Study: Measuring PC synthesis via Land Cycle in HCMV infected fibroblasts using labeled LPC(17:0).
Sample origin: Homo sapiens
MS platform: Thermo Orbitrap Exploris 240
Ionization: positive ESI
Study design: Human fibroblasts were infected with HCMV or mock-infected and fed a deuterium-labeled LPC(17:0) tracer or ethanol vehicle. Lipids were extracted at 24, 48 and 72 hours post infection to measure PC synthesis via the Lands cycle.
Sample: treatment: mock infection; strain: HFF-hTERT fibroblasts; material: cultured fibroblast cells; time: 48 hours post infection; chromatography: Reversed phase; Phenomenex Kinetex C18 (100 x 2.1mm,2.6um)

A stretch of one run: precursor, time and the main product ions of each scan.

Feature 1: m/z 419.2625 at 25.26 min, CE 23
  [63.9208 567]
  [82.9486 548]
  [88.9783 658]
  [106.8828 654]
  [125.0649 564]
  [184.2167 602]
  [259.0565 611]
  [350.8927 999]

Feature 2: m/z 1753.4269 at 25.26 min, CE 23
  [317.5786 948]
  [394.2778 917]
  [494.3558 955]
  [696.6266 978]
  [713.9971 999]

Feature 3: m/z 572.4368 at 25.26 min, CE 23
  [214.0862 871]
  [219.0012 835]
  [264.8754 999]
  [449.6835 898]

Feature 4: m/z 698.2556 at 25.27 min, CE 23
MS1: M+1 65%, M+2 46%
  [79.0065 576]
  [92.0387 611]
  [107.9196 539]
  [117.0956 566]
  [160.0536 548]
  [239.0957 932]
  [266.8058 580]
  [292.0896 569]
  [295.1033 999]
  [311.2834 584]
  [338.8465 608]
  [369.1230 896]
  [657.6281 665]

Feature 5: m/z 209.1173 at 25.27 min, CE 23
  [135.0803 732]
  [209.1172 999]

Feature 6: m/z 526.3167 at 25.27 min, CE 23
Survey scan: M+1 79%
  [60.9184 848]
  [97.9611 887]
  [135.8295 879]
  [181.9348 819]
  [216.7878 782]
  [240.7703 790]
  [245.0634 857]
  [431.9358 949]
  [452.7833 999]

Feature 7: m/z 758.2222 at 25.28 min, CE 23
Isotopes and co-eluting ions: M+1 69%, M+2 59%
  [80.9479 58]
  [88.9779 51]
  [119.0706 58]
  [149.0449 110]
  [154.9529 49]
  [167.0556 69]
  [221.0848 222]
  [225.0432 102]
  [239.0954 201]
  [261.1718 50]
  [281.0508 235]
  [295.1034 57]
  [299.0615 999]
  [341.0191 75]
  [355.0697 303]
  [359.0272 300]
  [415.0359 357]
  [429.0883 725]
  [467.8170 58]
  [503.1062 676]
  [758.2206 69]

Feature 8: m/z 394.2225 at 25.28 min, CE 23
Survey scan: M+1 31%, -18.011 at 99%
  [149.1243 733]
  [183.9773 804]
  [279.9294 768]
  [346.9093 999]

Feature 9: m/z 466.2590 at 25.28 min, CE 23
  [53.5168 999]
  [62.7093 728]
  [70.8268 760]
  [73.4765 789]
  [112.3883 764]
  [120.6971 772]
  [191.9382 689]
  [248.4424 784]
  [291.6798 718]
  [321.5792 812]

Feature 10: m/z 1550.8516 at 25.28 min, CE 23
  [245.1632 911]
  [316.0363 999]
  [326.2188 813]
  [335.1304 860]

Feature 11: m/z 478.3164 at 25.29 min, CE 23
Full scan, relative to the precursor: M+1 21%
  [65.9065 806]
  [67.0170 858]
  [161.8398 804]
  [253.2646 999]

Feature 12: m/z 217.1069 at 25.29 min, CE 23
  [79.9235 270]
  [155.0702 522]
  [190.9770 266]
  [200.9402 254]
  [217.1061 999]

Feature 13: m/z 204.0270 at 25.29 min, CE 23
  [73.0112 121]
  [88.1031 126]
  [190.9853 108]
  [204.0272 999]

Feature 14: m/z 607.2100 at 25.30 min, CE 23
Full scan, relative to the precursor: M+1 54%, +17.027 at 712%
  [98.9712 944]
  [460.0903 958]
  [569.5839 915]
  [574.9153 999]

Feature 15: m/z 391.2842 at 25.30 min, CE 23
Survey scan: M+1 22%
  [121.0187 589]
  [135.9532 576]
  [181.2095 544]
  [202.0889 999]
  [245.1192 660]
  [253.0259 626]
  [324.1423 637]
  [368.8893 620]

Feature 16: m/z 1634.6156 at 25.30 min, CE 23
  [159.1785 999]
  [261.1969 981]
  [312.0789 900]
  [586.7333 931]
  [715.7401 997]

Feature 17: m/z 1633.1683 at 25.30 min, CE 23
  [159.9524 877]
  [179.2069 807]
  [190.4431 749]
  [205.2174 722]
  [213.4775 999]
  [234.3414 888]
  [362.7276 875]
  [389.6740 921]
  [400.0526 798]
  [672.6676 984]
  [797.7797 799]
  [900.9976 957]
  [1031.9764 982]

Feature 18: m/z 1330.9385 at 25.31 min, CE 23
  [241.9726 791]
  [263.0643 867]
  [267.1943 833]
  [523.7690 745]
  [599.3303 788]
  [1086.2085 999]
  [1121.4393 889]

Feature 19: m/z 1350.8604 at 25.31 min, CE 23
  [202.0888 999]
  [325.0012 699]
  [333.0857 674]
  [372.6552 664]
  [583.5895 599]
  [598.9455 853]
  [871.7986 702]
  [944.5889 798]
  [1315.1913 663]

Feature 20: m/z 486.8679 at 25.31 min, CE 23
  [72.9927 814]
  [95.8717 910]
  [124.0052 879]
  [194.1115 931]
  [371.0014 999]

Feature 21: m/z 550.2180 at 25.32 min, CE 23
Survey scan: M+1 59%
  [63.0909 754]
  [65.8086 888]
  [66.1959 869]
  [67.4992 743]
  [67.6740 753]
  [76.6990 845]
  [76.7851 927]
  [77.5887 706]
  [89.5092 848]
  [99.1406 716]
  [99.3569 840]
  [107.1745 850]
  [127.6258 775]
  [129.4311 838]
  [139.7698 852]
  [307.4427 846]
  [313.4340 999]
  [467.1688 756]
  [500.3407 842]

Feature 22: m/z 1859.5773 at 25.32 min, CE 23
  [159.9332 819]
  [168.3647 847]
  [203.1648 839]
  [215.1301 764]
  [298.4755 999]
  [422.7656 762]

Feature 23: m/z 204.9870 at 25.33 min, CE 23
  [88.9783 160]
  [90.1271 81]
  [157.0395 84]
  [187.9254 85]
  [190.1325 81]
  [204.9869 999]

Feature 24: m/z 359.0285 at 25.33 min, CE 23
  [68.8796 917]
  [190.8474 655]
  [202.0657 999]
  [204.1490 694]
  [204.2201 695]
  [225.8854 663]
  [246.1783 777]
  [285.0975 656]
  [314.3721 720]

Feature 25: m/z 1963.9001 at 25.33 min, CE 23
  [202.0888 999]
  [383.9903 512]
  [600.2745 480]
  [697.9957 509]
  [735.1349 602]
  [755.4947 620]
  [789.5612 672]
  [1163.5540 592]
  [1219.4778 526]
  [1591.0822 657]

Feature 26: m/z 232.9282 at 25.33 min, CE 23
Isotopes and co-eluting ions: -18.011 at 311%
  [73.9592 947]
  [142.9584 999]

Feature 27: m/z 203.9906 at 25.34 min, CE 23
  [88.9781 173]
  [137.0573 128]
  [144.1905 144]
  [181.1161 139]
  [203.9904 999]

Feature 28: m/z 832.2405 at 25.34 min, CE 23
  [107.9721 84]
  [120.9815 97]
  [141.8584 90]
  [163.0527 94]
  [165.9982 79]
  [174.9625 108]
  [208.9098 102]
  [221.0841 129]
  [239.0950 218]
  [281.0525 145]
  [299.0620 400]
  [355.0696 999]
  [359.0290 117]
  [415.0371 170]
  [429.0906 111]
  [476.4251 124]
  [542.5458 98]
  [725.2134 115]

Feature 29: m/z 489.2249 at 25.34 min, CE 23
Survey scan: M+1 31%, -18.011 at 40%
  [62.0277 90]
  [209.9408 79]
  [333.3374 84]
  [489.2250 999]

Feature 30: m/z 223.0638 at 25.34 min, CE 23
  [80.1125 127]
  [103.8944 123]
  [196.2425 141]
  [223.0634 999]

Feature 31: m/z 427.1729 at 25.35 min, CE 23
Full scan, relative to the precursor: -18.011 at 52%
  [83.9490 198]
  [111.1038 188]
  [164.0274 196]
  [165.0471 200]
  [279.0877 174]
  [415.0862 182]
  [427.1727 999]

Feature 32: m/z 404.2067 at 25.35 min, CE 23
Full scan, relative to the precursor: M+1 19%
  [65.5791 819]
  [79.6574 789]
  [89.2642 802]
  [97.2837 713]
  [124.6372 886]
  [158.0249 683]
  [178.6391 769]
  [186.6649 885]
  [228.8336 999]
  [270.5125 709]

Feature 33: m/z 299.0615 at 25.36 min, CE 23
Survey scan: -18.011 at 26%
  [56.9731 619]
  [116.0446 715]
  [225.1274 999]

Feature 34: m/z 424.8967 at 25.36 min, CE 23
  [50.9101 999]
  [111.8515 926]
  [239.8645 963]

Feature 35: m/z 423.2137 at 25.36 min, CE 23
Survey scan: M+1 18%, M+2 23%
  [58.0010 67]
  [99.9486 61]
  [116.1541 64]
  [123.9828 72]
  [240.8197 71]
  [423.2140 999]

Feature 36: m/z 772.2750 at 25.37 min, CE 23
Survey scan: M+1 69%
  [80.9480 615]
  [89.8942 511]
  [92.0758 657]
  [104.9109 510]
  [107.9667 714]
  [202.0658 999]
  [239.0951 643]
  [295.1020 790]
  [306.9308 558]
  [660.9384 532]

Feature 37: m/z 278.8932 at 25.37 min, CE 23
  [76.8919 999]
  [93.9422 845]
  [230.7691 855]

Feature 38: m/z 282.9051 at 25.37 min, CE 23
  [58.0070 749]
  [135.9556 951]
  [178.0426 816]
  [200.0493 999]

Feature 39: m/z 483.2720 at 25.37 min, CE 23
  [126.8794 901]
  [145.8380 947]
  [149.1518 834]
  [194.0865 999]
  [277.3488 822]

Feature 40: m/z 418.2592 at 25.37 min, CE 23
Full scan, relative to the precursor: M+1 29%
  [91.0983 844]
  [215.9794 798]
  [228.9314 999]
  [233.7711 902]
  [341.1597 806]
  [343.8936 925]

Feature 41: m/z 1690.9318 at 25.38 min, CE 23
  [202.0887 999]
  [251.2284 593]
  [272.3682 555]
  [439.2108 584]
  [587.2815 575]
  [970.4112 579]
  [1493.5369 588]
  [1676.5598 576]

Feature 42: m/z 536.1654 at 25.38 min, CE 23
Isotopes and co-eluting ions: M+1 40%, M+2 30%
  [58.9667 179]
  [66.0144 198]
  [93.9423 189]
  [118.8942 182]
  [150.9248 174]
  [281.0513 220]
  [295.2228 176]
  [299.0610 999]
  [415.0362 305]
  [503.1060 571]

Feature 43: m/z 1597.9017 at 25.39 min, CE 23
  [195.9310 858]
  [218.2440 935]
  [1100.5507 999]
  [1398.0643 958]
  [1398.6223 886]

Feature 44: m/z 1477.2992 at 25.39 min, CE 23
  [162.8917 799]
  [198.1500 986]
  [307.1622 999]
  [349.2718 816]
  [381.4314 967]
  [397.2468 873]
  [641.0068 878]
  [1315.1350 859]

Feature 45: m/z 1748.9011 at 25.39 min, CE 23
  [156.9088 712]
  [158.7661 794]
  [162.6326 676]
  [238.2422 771]
  [273.7589 707]
  [342.0231 699]
  [464.2904 693]
  [601.5118 672]
  [624.9570 745]
  [732.4293 999]
  [763.1163 627]
  [980.7189 718]
  [1123.2083 726]
  [1397.3932 750]

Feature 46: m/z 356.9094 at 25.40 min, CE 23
  [219.7611 999]
  [229.9462 924]
  [248.0294 915]
  [354.0512 951]

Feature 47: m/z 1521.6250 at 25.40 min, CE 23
  [177.0540 817]
  [199.7642 944]
  [210.5134 999]
  [856.8741 981]
  [881.7773 935]

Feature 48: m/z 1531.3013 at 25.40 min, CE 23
  [154.9347 861]
  [174.0158 905]
  [202.4577 859]
  [460.0275 999]
  [490.1195 906]
  [550.3755 779]
  [718.6804 924]
  [1479.5344 906]

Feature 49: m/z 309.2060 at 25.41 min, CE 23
  [57.1414 867]
  [57.1925 835]
  [65.1585 707]
  [72.7083 776]
  [73.7177 802]
  [124.6504 868]
  [130.7212 888]
  [135.0199 904]
  [144.9753 765]
  [152.7284 853]
  [183.2739 999]
  [232.9911 864]
  [233.3230 963]
  [246.5599 927]

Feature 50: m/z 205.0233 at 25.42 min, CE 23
  [88.9781 160]
  [89.8676 92]
  [205.0232 999]

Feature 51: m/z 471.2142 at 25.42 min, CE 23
  [63.9134 213]
  [63.9738 246]
  [108.0514 223]
  [134.0960 216]
  [173.8910 231]
  [215.2046 231]
  [370.8096 215]
  [471.2133 999]
